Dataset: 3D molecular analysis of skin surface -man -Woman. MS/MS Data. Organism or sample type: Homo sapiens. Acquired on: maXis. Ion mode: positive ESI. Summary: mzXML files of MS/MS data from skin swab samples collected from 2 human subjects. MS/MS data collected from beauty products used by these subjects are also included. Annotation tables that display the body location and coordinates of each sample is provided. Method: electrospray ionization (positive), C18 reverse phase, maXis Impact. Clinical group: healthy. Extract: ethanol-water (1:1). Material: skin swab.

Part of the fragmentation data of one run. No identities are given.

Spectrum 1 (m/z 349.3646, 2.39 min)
141.1277; 91.66
164.9135; 100.00
226.1945; 79.18
236.0188; 79.18
236.8510; 93.79
237.9025; 83.32
257.8987; 70.84
267.0926; 91.66
273.0471; 79.18
278.0909; 70.84

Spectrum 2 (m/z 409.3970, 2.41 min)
190.0569; 100.00
200.0210; 75.01
210.1127; 65.66
223.0663; 67.20
295.1924; 78.15
348.9449; 65.66
384.4192; 70.34
387.1823; 70.34
391.1035; 85.97
400.6884; 79.69

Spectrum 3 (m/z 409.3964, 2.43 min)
124.0403; 83.35
173.1260; 76.64
185.0510; 86.66
214.0563; 74.98
246.1392; 83.35
247.9249; 86.66
325.8993; 79.99
368.8765; 78.33
396.4059; 100.00
407.1986; 76.64

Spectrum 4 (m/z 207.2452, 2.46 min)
163.8980; 70.61
186.9533; 68.60
189.0595; 100.00
189.1306; 86.28
205.1439; 49.02

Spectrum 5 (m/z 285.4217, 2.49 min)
135.0811; 32.62
141.0922; 40.58
157.0674; 33.33
167.0720; 34.79
169.0711; 34.06
189.9882; 36.96
190.1445; 41.31
266.1535; 36.23
283.1136; 92.77
283.1523; 100.00

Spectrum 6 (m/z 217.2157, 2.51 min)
123.1135; 62.30
157.9714; 59.04
172.0804; 95.15
176.9616; 60.67
195.0820; 62.30
199.9223; 78.70
201.1057; 55.77
215.0560; 100.00
215.0868; 63.97
215.1290; 77.07

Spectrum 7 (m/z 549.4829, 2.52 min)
133.0491; 61.92
179.0775; 84.14
227.0421; 61.92
242.0699; 69.85
250.1104; 69.85
381.1216; 68.27
402.9936; 84.14
508.9779; 65.08
521.5250; 100.00
535.9093; 82.56

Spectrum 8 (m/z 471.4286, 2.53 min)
80.0014; 90.15
159.0738; 70.56
163.0204; 100.00
234.0968; 80.36
283.1606; 84.27
336.6698; 80.36
355.1158; 88.19
383.2456; 72.52
429.6767; 96.08
469.3777; 78.40

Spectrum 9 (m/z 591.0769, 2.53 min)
159.0738; 74.01
171.0692; 100.00
207.0235; 75.99
245.0417; 93.98
303.0972; 75.99
321.0325; 84.00
329.9819; 100.00
391.0522; 85.98
484.6971; 85.98
589.1231; 87.97

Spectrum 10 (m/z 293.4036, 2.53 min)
98.0990; 63.87
115.9614; 60.24
142.1209; 57.80
160.1344; 100.00
180.0000; 52.98
193.1608; 52.98
251.9831; 60.24
273.2180; 57.80
291.0905; 50.60
291.2297; 52.98

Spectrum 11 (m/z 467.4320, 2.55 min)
98.9720; 68.19
114.9267; 68.19
271.2613; 60.59
295.1683; 66.67
315.0921; 66.67
324.0378; 83.33
357.2121; 69.66
376.8761; 69.66
418.4212; 100.00
426.4902; 59.06

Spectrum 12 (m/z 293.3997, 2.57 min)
107.0874; 53.12
142.1212; 41.67
158.1115; 44.80
160.0968; 43.75
160.1336; 100.00
200.9760; 41.67
204.0226; 60.40
229.9416; 45.83
273.0733; 55.22
273.2180; 46.88

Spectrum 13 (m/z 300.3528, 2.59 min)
124.0846; 83.10
184.1751; 69.00
193.1428; 67.62
216.1311; 61.95
235.1147; 67.62
239.2393; 61.95
257.2455; 100.00
257.2671; 63.38
270.0501; 88.76
282.2673; 59.14

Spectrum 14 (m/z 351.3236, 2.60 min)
154.1237; 77.98
154.9697; 69.47
176.0627; 64.40
270.0303; 67.80
277.9745; 100.00
292.2219; 96.61
294.2356; 50.83
318.1651; 71.19
331.2516; 74.58
349.1564; 62.68

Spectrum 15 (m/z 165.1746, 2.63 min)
105.9742; 19.30
107.0070; 42.10
124.0313; 100.00
126.9893; 68.45
154.9870; 64.92
163.1091; 78.97

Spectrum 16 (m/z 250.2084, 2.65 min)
98.9759; 69.43
121.0995; 79.62
155.9572; 93.92
176.0179; 71.44
192.0258; 100.00
209.9712; 81.67
211.0018; 75.55
217.1445; 18.37
232.0675; 61.24

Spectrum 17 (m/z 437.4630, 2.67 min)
114.0666; 77.39
132.1030; 87.08
171.8640; 91.95
221.0826; 69.35
347.2150; 80.62
358.1974; 70.99
378.2024; 72.58
403.0578; 100.00
409.1325; 70.99
435.2696; 91.95

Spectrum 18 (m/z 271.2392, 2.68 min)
137.1286; 91.26
153.0685; 100.00
154.0449; 78.98
182.0642; 66.70
228.0628; 98.25
233.0114; 87.76
244.0554; 84.27
251.0744; 86.01
255.1612; 87.76
269.0963; 93.01

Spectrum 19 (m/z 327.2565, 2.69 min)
100.9454; 56.83
107.0483; 54.87
147.0440; 77.44
163.0407; 52.91
175.0357; 81.35
181.0471; 100.00
209.1187; 49.00
267.0760; 51.96
285.2778; 85.26
309.0708; 51.96

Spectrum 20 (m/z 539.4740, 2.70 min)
113.9816; 100.00
182.0534; 80.76
189.8675; 90.38
240.2406; 82.70
249.0605; 76.92
283.1548; 84.59
309.1252; 86.54
343.1409; 96.16
461.9756; 84.59
519.0152; 98.05

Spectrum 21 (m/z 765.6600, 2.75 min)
181.0479; 82.45
217.1473; 82.45
274.1198; 80.67
309.0426; 84.22
331.3676; 84.22
368.4294; 82.45
440.1453; 82.45
472.0674; 100.00
565.9937; 94.77
605.2171; 85.95

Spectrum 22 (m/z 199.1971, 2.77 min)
107.0852; 89.73
154.0545; 100.00
158.0037; 73.44
158.9620; 100.00
180.1119; 73.44
181.0799; 93.86
183.0963; 63.26
183.1394; 71.42
185.9912; 75.51
197.1493; 73.44

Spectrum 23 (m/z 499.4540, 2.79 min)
151.0393; 71.62
153.0191; 72.99
159.0386; 66.22
185.0765; 100.00
204.1050; 60.83
219.0957; 75.69
297.0446; 77.01
369.6642; 72.99
405.1334; 85.15
497.6927; 70.25

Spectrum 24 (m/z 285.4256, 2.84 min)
115.0548; 60.53
147.0797; 84.48
152.0755; 60.53
181.0695; 63.34
193.9941; 87.30
195.0376; 70.42
266.0757; 100.00
267.1748; 70.42
269.1779; 71.82
283.2645; 63.34

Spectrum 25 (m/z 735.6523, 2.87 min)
214.1495; 82.25
389.1225; 100.00
495.0329; 67.75
535.1633; 74.18
547.5939; 72.60
578.1581; 82.25
623.0027; 83.88
642.0941; 74.18
693.2371; 72.60
733.7006; 95.20

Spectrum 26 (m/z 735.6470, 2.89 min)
189.1224; 91.12
193.0501; 89.34
193.0861; 94.67
267.1184; 100.00
420.0711; 87.56
431.1337; 94.67
519.1509; 83.97
587.0527; 91.12
593.2158; 87.56
691.1377; 94.67

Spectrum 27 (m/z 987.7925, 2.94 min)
433.0030; 9.75
465.0253; 9.53
499.0785; 12.87
499.2163; 10.86
505.1297; 100.00
505.9207; 10.42
506.1295; 19.51
570.9084; 11.98
712.3369; 11.98
901.0778; 9.75

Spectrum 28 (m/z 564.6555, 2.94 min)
186.0863; 42.10
264.0799; 50.00
305.0956; 49.12
358.0952; 42.98
365.0000; 50.00
395.0678; 47.36
398.0038; 47.36
458.0021; 49.12
505.1346; 49.12
547.3313; 100.00

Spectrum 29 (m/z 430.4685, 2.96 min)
99.0453; 62.48
123.1179; 51.14
216.1209; 100.00
217.1240; 50.00
221.1297; 50.00
293.0867; 56.80
341.0909; 67.02
358.0616; 56.80
401.6925; 62.48
415.2079; 60.23

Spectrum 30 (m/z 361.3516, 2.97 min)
103.0554; 56.88
110.9787; 51.95
193.9719; 47.07
196.0810; 51.95
225.0527; 50.00
234.1912; 45.09
247.0860; 47.07
285.1068; 100.00
292.0554; 54.88
301.1097; 57.86
